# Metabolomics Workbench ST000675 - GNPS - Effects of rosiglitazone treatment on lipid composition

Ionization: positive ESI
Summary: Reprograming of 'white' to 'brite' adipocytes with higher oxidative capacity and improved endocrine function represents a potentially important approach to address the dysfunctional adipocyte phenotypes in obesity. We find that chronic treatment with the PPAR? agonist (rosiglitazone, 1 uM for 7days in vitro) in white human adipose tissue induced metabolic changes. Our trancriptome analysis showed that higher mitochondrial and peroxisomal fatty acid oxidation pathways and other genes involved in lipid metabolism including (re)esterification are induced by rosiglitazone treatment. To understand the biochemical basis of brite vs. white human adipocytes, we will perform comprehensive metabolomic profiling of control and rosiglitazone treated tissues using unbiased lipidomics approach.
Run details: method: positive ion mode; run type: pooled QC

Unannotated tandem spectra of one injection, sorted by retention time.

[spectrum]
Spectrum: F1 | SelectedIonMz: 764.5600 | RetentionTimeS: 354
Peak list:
184.073  151
337.274  83
579.532  13
623.502  999
706.537  23

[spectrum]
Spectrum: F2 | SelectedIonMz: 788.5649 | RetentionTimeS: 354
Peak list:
184.073  200
269.223  16
361.275  46
599.500  49
605.507  64
647.501  999
729.491  77
729.520  34
729.602  31
730.595  305

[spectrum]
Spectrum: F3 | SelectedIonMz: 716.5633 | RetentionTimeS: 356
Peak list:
184.074  202
185.080  15
252.270  35
264.269  194
506.495  77
518.496  245
520.502  25
536.503  241
554.517  23
573.492  27
574.504  21
575.498  151
698.558  723
716.559  999

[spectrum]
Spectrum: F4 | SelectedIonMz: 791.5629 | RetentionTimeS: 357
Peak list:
184.073  178
185.078  30
369.352  54
370.359  42
404.390  16
405.384  11
571.466  11
645.486  19
732.555  100
733.559  999
752.581  16
753.552  11
754.535  95
769.469  17

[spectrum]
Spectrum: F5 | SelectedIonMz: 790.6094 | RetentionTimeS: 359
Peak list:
184.074  206
369.353  153
404.388  55
649.521  108
732.553  999
752.593  10

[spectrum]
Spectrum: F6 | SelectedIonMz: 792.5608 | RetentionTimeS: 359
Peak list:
146.984  27
184.071  108
369.354  63
370.355  42
404.379  35
405.405  53
609.465  64
609.493  43
609.512  31
733.446  27
733.481  27
734.555  333
754.535  55
792.564  999

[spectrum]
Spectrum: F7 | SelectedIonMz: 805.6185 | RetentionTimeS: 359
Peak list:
146.973  5
184.073  275
478.333  15
621.478  75
622.492  139
645.474  31
745.478  36
746.470  157
782.571  37
782.603  12
787.621  12
805.616  999

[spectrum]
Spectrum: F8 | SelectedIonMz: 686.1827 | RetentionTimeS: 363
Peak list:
207.034  56
223.065  148
265.018  31
266.999  122
281.051  286
297.084  85
341.019  97
355.070  629
371.102  448
373.092  84
429.081  130
429.113  20
447.091  25
686.188  999

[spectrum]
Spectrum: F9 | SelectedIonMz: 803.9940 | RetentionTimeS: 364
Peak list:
86.097  27
125.001  33
184.074  999
185.076  150
528.316  31
621.488  183
745.439  56
745.468  79
745.493  106
758.589  120
782.571  973
783.571  873
784.579  251
801.037  38

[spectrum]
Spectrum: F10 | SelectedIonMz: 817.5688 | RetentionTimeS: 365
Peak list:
184.073  191
185.078  38
758.478  14
758.569  97
759.575  999
782.540  16
782.599  10
783.574  52
784.576  21

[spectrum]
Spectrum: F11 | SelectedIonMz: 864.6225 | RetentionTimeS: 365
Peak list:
184.072  180
522.526  232
522.552  76
540.537  663
603.518  40
604.545  116
693.428  32
782.563  22
804.530  100
806.568  999
807.586  34
846.603  44
846.635  196
864.633  387

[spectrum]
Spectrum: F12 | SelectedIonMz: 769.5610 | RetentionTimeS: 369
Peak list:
146.980  24
184.074  356
185.073  39
478.325  32
502.323  37
575.495  40
597.484  144
721.451  47
721.483  161
758.568  999
759.585  135
760.584  96
761.584  127
